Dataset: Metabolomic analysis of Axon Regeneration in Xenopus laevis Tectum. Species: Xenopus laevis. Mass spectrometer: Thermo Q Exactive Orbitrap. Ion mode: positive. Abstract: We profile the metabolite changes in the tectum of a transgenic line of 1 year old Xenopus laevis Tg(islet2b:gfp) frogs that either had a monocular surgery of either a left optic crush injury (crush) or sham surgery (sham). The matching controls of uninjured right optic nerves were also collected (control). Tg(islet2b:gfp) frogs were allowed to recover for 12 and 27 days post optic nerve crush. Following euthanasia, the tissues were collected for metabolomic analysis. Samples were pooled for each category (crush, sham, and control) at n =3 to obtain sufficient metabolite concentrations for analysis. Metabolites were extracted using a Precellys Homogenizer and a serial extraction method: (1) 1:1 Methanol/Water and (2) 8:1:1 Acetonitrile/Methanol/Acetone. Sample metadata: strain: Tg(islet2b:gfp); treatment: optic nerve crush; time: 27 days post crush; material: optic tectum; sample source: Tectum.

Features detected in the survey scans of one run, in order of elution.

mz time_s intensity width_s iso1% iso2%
324.150 821 3.2e5 4 16 -
217.104 821 3.0e5 5 7 -
313.197 821 3.0e5 4 15 -
360.361 821 2.9e5 5 26 -
353.144 821 2.8e5 5 29 4
296.294 821 2.4e5 5 19 -
144.982 821 2.4e5 4 4 43
305.156 821 2.3e5 4 10 -
261.130 821 2.2e5 4 9 -
153.138 821 2.2e5 4 10 -
111.092 821 2.2e5 5 5 -
75.100 821 2.0e5 6 - -
337.145 821 2.0e5 4 14 -
155.144 821 2.0e5 5 6 -
125.107 821 2.0e5 5 8 -
132.102 821 1.8e5 5 9 14
215.125 821 1.8e5 4 7 -
277.113 821 1.7e5 4 25 -
255.156 821 1.6e5 4 14 -
130.159 821 1.5e5 4 6 -
87.100 821 1.5e5 6 - -
342.335 821 1.5e5 5 15 -
346.309 821 1.4e5 4 24 -
312.289 821 1.4e5 5 25 -
349.182 821 1.4e5 4 13 -
116.107 821 1.4e5 5 10 -
196.205 821 1.3e5 5 16 -
139.123 821 1.2e5 5 7 -
100.112 821 1.2e5 6 - -
493.312 821 1.1e5 5 26 -
331.208 821 1.0e5 5 13 -
597.338 821 1.0e5 4 30 -
119.118 821 1.0e5 5 - -
576.409 821 9.9e4 5 32 -
537.338 821 9.8e4 4 27 -
226.951 821 9.7e4 5 - -
193.133 821 9.5e4 4 6 -
270.278 821 9.5e4 5 19 -
641.364 821 9.1e4 5 36 -
318.278 821 8.9e4 5 18 22
581.364 821 8.9e4 4 38 -
240.180 821 8.9e4 4 - -
330.314 821 8.8e4 5 21 -
280.299 821 8.8e4 4 20 -
81.045 821 8.8e4 5 - -
553.312 821 8.7e4 5 34 -
625.390 821 8.4e4 4 30 -
114.128 821 8.3e4 5 - -
620.435 821 8.1e4 5 32 -
123.079 821 8.0e4 5 - -
296.242 821 7.9e4 4 18 -
393.208 821 7.6e4 5 21 -
308.242 821 7.4e4 5 21 -
141.138 821 7.2e4 4 - -
409.182 821 7.2e4 5 20 -
532.383 821 7.1e4 5 34 -
318.291 821 7.1e4 5 - -
167.154 829 6.2e5 4 11 6
88.112 829 4.6e5 4 - -
304.299 829 4.1e5 4 - -
273.166 829 3.5e5 4 13 -
105.110 829 3.4e5 4 3 -
256.299 829 3.2e5 4 - -
83.061 829 3.1e5 3 4 -
146.117 829 2.7e5 4 8 -
102.128 829 2.2e5 4 6 -
263.088 829 1.9e5 4 22 -
217.104 829 1.8e5 4 - -
118.123 829 1.7e5 4 - -
360.361 829 1.7e5 4 26 -
353.144 829 1.6e5 4 25 -
313.198 829 1.5e5 4 18 -
305.156 829 1.3e5 4 11 -
261.130 829 1.2e5 4 12 -
277.113 829 9.3e4 4 20 -
346.309 829 8.8e4 4 - -
255.156 829 8.3e4 4 15 -
337.145 829 7.9e4 4 21 -
349.182 829 7.6e4 4 18 -
139.123 829 7.4e4 4 11 -
286.337 829 7.1e4 4 - -
102.091 833 7.0e5 8 5 -
79.990 833 1.4e5 7 - -
75.100 833 7.5e4 4 - -
144.982 835 1.7e5 5 - -
304.299 836 4.5e5 4 22 2
273.166 836 4.1e5 4 13 -
352.181 836 4.0e5 6 23 -
279.092 836 3.7e5 6 18 -
256.299 836 3.7e5 4 17 -
146.117 836 3.1e5 4 7 3
217.104 836 2.1e5 4 8 -
353.144 836 1.9e5 4 - -
313.197 836 1.8e5 4 13 -
324.150 836 1.8e5 4 - -
125.107 836 1.5e5 4 - -
305.156 836 1.5e5 4 - -
155.144 836 1.4e5 4 - -
132.102 836 1.4e5 6 - -
261.130 836 1.2e5 4 13 -
215.125 836 1.1e5 4 - -
255.156 836 1.0e5 4 - -
277.113 836 9.9e4 4 18 -
342.335 836 9.7e4 6 - -
283.318 836 9.2e4 7 - -
196.205 836 8.8e4 4 - -
349.182 836 7.1e4 4 - -
86.097 839 1.6e5 4 - -
102.128 842 5.8e5 5 8 7
79.990 842 5.7e5 6 - -
87.100 842 2.8e5 4 - -
95.061 842 1.9e5 4 - -
103.095 842 1.8e5 4 8 -
100.112 842 1.7e5 5 - -
81.045 842 1.4e5 4 - -
97.076 842 1.2e5 5 - -
89.116 842 1.1e5 4 - -
123.079 842 1.0e5 6 - -
105.104 842 1.0e5 5 - -
101.108 842 7.5e4 7 - -
146.117 843 6.9e5 5 8 3
256.299 843 6.6e5 5 18 -
300.325 843 5.7e5 5 19 -
203.175 843 4.7e5 5 9 -
111.092 843 4.5e5 5 6 -
263.088 843 4.4e5 5 20 5
118.123 843 4.2e5 5 7 -
360.361 843 3.5e5 5 25 -
353.144 843 3.3e5 5 26 -
313.198 843 3.3e5 5 15 -
296.294 843 3.2e5 5 19 -
132.102 843 3.1e5 5 8 11
305.156 843 3.1e5 5 13 -
261.130 843 2.9e5 5 9 -
155.144 843 2.7e5 5 9 -
116.107 843 2.1e5 5 - -
277.113 843 1.9e5 5 24 -
342.336 843 1.8e5 5 23 -
312.289 843 1.7e5 5 23 -
255.156 843 1.7e5 5 16 -
349.182 843 1.6e5 4 16 -
346.309 843 1.6e5 5 23 -
597.338 843 1.4e5 5 32 -
270.278 843 1.4e5 5 20 -
641.364 843 1.3e5 5 46 -
331.208 843 1.3e5 5 14 -
226.951 843 1.2e5 5 - -
119.118 843 1.2e5 5 - -
365.156 843 1.2e5 5 16 -
553.312 843 1.1e5 5 29 -
537.338 843 1.1e5 5 35 -
493.312 843 1.1e5 5 36 -
576.409 843 1.1e5 5 31 -
280.299 843 1.0e5 5 18 -
141.138 843 1.0e5 5 - -
393.208 843 1.0e5 4 18 -
532.383 843 9.8e4 5 31 -
330.314 843 9.7e4 5 22 -
453.208 843 9.7e4 5 12 -
321.130 843 9.6e4 5 24 -
581.364 843 9.6e4 5 34 -
314.304 843 9.3e4 5 29 -
409.182 843 9.0e4 5 - -
685.391 843 8.7e4 5 45 -
158.154 843 8.6e4 5 - -
371.091 843 8.4e4 4 - -
122.096 843 8.4e4 5 - -
302.283 843 8.4e4 5 22 -
620.435 843 8.2e4 5 41 -
449.286 843 8.1e4 4 20 -
127.123 843 8.0e4 5 - -
182.190 843 7.9e4 5 18 -
625.391 843 7.7e4 5 40 -
340.320 843 7.3e4 5 21 -
202.180 843 7.2e4 5 - -
664.461 843 7.2e4 5 38 -
497.234 843 7.0e4 5 - -
279.093 844 6.6e5 5 21 -
217.104 844 4.5e5 5 8 -
125.107 844 3.3e5 5 8 -
324.150 844 3.2e5 5 20 -
153.138 844 2.8e5 5 5 -
215.125 844 2.5e5 5 - -
144.982 844 2.2e5 5 - -
337.145 844 2.2e5 5 16 -
139.123 844 2.1e5 5 - -
130.159 844 2.1e5 5 7 -
196.206 844 1.4e5 5 14 -
193.133 844 1.2e5 5 10 -
318.278 844 1.2e5 5 29 27
146.980 844 1.1e5 5 - -
240.180 844 1.0e5 5 - -
114.128 844 9.4e4 5 - -
205.191 844 9.4e4 5 - -
296.242 844 9.2e4 5 16 -
318.291 844 8.5e4 5 20 48
118.086 844 8.3e4 5 - -
344.227 844 8.1e4 5 - -
509.286 844 8.1e4 5 34 -
308.242 844 7.7e4 5 17 -
300.201 844 7.2e4 5 - -
102.128 847 2.4e5 4 - -
111.092 853 3.2e5 4 - -
226.951 853 1.1e5 4 - -
95.061 856 6.8e5 3 - -
153.138 856 6.3e5 4 5 -
103.095 856 6.1e5 3 - -
261.130 856 6.1e5 4 13 -
106.046 856 6.0e5 3 - -
155.144 856 6.0e5 4 - -
342.336 856 5.7e5 4 21 -
97.076 856 5.7e5 3 - -
100.112 856 5.6e5 3 - -
116.107 856 5.2e5 4 7 -
130.159 856 5.2e5 4 - -
139.123 856 5.0e5 4 8 -
277.113 856 4.8e5 4 18 -
337.145 856 4.6e5 4 30 -
346.309 856 4.5e5 4 24 -
312.289 856 4.1e5 4 27 -
597.338 856 4.1e5 4 26 -
81.045 856 4.1e5 3 - -
349.182 856 4.0e5 4 16 -
215.125 856 4.0e5 4 8 -
365.156 856 3.7e5 5 14 -
255.156 856 3.6e5 4 18 -
409.182 856 3.5e5 4 11 -
641.364 856 3.5e5 4 39 -
553.312 856 3.3e5 4 26 -
576.409 856 3.3e5 4 26 -
123.079 856 3.2e5 4 - -
119.118 856 3.2e5 4 - -
493.312 856 3.2e5 4 29 -
144.982 856 3.1e5 4 - -
331.208 856 3.0e5 5 20 -
280.299 856 3.0e5 4 16 -
532.383 856 2.9e5 4 28 -
537.338 856 2.9e5 5 32 -
393.208 856 2.8e5 5 15 -
87.092 856 2.8e5 3 - -
620.435 856 2.8e5 5 49 -
270.278 856 2.7e5 4 - -
318.278 856 2.6e5 5 13 20
228.268 856 2.6e5 4 - -
330.315 856 2.5e5 4 19 -
94.065 856 2.5e5 4 - -
453.208 856 2.5e5 5 20 -
314.304 856 2.4e5 5 13 -
196.205 856 2.4e5 4 18 -
437.235 856 2.4e5 5 - -
664.461 856 2.4e5 4 32 -
182.190 856 2.4e5 5 - -
581.364 856 2.4e5 5 37 -
141.138 856 2.3e5 5 - -
101.108 856 2.3e5 3 - -
302.283 856 2.3e5 5 - -
318.291 856 2.3e5 5 15 39
193.133 856 2.3e5 4 - -
685.390 856 2.3e5 5 55 -
240.180 856 2.2e5 4 - -
81.988 856 2.2e5 3 - -
127.123 856 2.2e5 5 - -
321.130 856 2.2e5 5 23 -
340.320 856 2.1e5 4 24 -
108.081 856 2.1e5 4 - -
226.951 856 2.1e5 3 - -
344.227 856 2.1e5 5 - -
625.391 856 2.1e5 4 24 -
114.128 856 2.0e5 5 - -
121.016 856 2.0e5 3 - -
254.283 856 2.0e5 5 - -
106.086 856 2.0e5 5 - -
158.154 856 2.0e5 5 - -
371.091 856 1.9e5 4 21 -
449.286 856 1.9e5 5 - -
488.357 856 1.9e5 5 - -
279.083 856 1.9e5 4 - -
122.096 856 1.8e5 5 - -
205.191 856 1.8e5 4 - -
669.416 856 1.8e5 4 31 -
389.177 856 1.8e5 5 38 -
226.011 856 1.7e5 5 - -
146.980 856 1.7e5 5 - -
106.065 856 1.7e5 4 - -
116.143 856 1.7e5 5 - -
296.242 856 1.7e5 4 - -
348.325 856 1.6e5 5 - -
368.351 856 1.6e5 5 - -
509.286 856 1.6e5 5 27 -
308.242 856 1.5e5 4 - -
336.273 856 1.5e5 5 - -
326.377 856 1.5e5 5 - -
150.127 856 1.5e5 5 - -
388.253 856 1.5e5 5 - -
708.487 856 1.4e5 5 56 -
202.180 856 1.4e5 5 - -
425.286 856 1.4e5 5 - -
729.417 856 1.4e5 5 42 -
541.261 856 1.4e5 6 - -
132.003 856 1.4e5 5 - -
497.234 856 1.4e5 4 25 -
374.340 856 1.4e5 5 24 -
212.149 856 1.4e5 5 - -
277.104 856 1.3e5 5 - -
112.095 856 1.3e5 5 - -
342.101 856 1.3e5 5 - -
233.078 856 1.3e5 4 - -
476.305 856 1.3e5 4 - -
193.181 856 1.3e5 5 - -
172.169 856 1.3e5 5 - -
294.278 856 1.2e5 5 - -
74.072 856 1.2e5 6 - -
481.261 856 1.2e5 5 - -
328.320 856 1.2e5 5 - -
90.092 856 1.2e5 5 - -
160.133 856 1.2e5 5 - -
136.112 856 1.2e5 5 - -
222.169 856 1.2e5 5 - -
169.169 856 1.2e5 5 - -
144.138 856 1.2e5 5 - -
242.284 856 1.2e5 5 - -
328.232 856 1.2e5 4 - -
233.201 856 1.1e5 5 - -
250.201 856 1.1e5 5 - -
773.443 856 1.1e5 6 - -
186.185 856 1.1e5 5 - -
432.279 856 1.1e5 5 - -
391.192 856 1.1e5 5 - -
183.149 856 1.1e5 5 - -
368.424 856 1.1e5 5 - -
200.200 856 1.1e5 5 - -
405.260 856 1.1e5 5 - -
356.315 856 1.1e5 5 - -
129.138 856 1.1e5 4 - -
272.294 856 1.1e5 4 - -
270.315 856 1.0e5 5 - -
312.362 856 9.9e4 5 - -
405.052 856 9.8e4 5 - -
525.287 856 9.6e4 9 - -
294.938 856 9.4e4 4 - -
465.260 856 9.4e4 5 - -
214.216 856 9.4e4 5 - -
120.081 856 9.4e4 5 - -
242.925 856 9.3e4 5 - -
520.331 856 9.2e4 6 - -
228.232 856 9.2e4 5 - -
310.273 856 8.9e4 5 - -
495.089 856 8.8e4 6 - -
174.148 856 8.7e4 5 - -
143.129 856 8.6e4 6 - -
387.086 856 8.6e4 6 - -
165.138 856 8.6e4 5 - -
585.286 856 8.4e4 6 - -
173.078 856 8.4e4 4 - -
268.211 856 8.4e4 5 - -
752.514 856 8.2e4 5 - -
156.042 856 8.2e4 5 - -
97.040 856 8.2e4 4 - -
158.964 856 8.2e4 5 - -
587.273 856 8.1e4 5 - -
713.443 856 8.1e4 7 45 -
148.133 856 8.0e4 5 - -
210.133 856 7.9e4 5 - -
188.164 856 7.8e4 5 - -
543.247 856 7.7e4 5 - -
242.247 856 7.6e4 5 - -
155.154 856 7.6e4 5 - -
157.170 856 7.5e4 6 - -
316.320 856 7.4e4 6 - -
215.983 856 7.4e4 8 - -
121.974 856 7.4e4 7 - -
631.299 856 7.3e4 5 - -
358.346 856 7.3e4 6 - -
203.933 856 7.3e4 9 - -
479.094 856 7.1e4 6 - -
251.185 856 7.1e4 5 - -
259.115 856 7.1e4 5 - -
105.110 862 6.4e5 4 - -
146.117 862 6.2e5 4 - -
263.088 862 4.1e5 4 23 8
118.123 862 3.5e5 4 - -
324.150 862 3.4e5 4 26 -
296.294 862 3.2e5 4 19 -
342.336 862 2.1e5 4 - -
597.338 862 2.1e5 4 - -
130.159 862 2.1e5 4 - -
305.302 862 2.0e5 4 - -
493.312 862 1.7e5 3 - -
576.409 862 1.7e5 4 35 -
312.289 862 1.6e5 4 - -
620.434 862 1.6e5 4 - -
641.364 862 1.6e5 4 - -
301.328 862 1.5e5 4 - -
286.337 862 1.4e5 4 - -
365.156 862 1.4e5 4 - -
168.157 862 1.4e5 4 - -
302.283 862 1.2e5 4 - -
453.208 862 1.1e5 4 - -
240.180 862 1.1e5 4 - -
314.304 862 1.1e5 4 - -
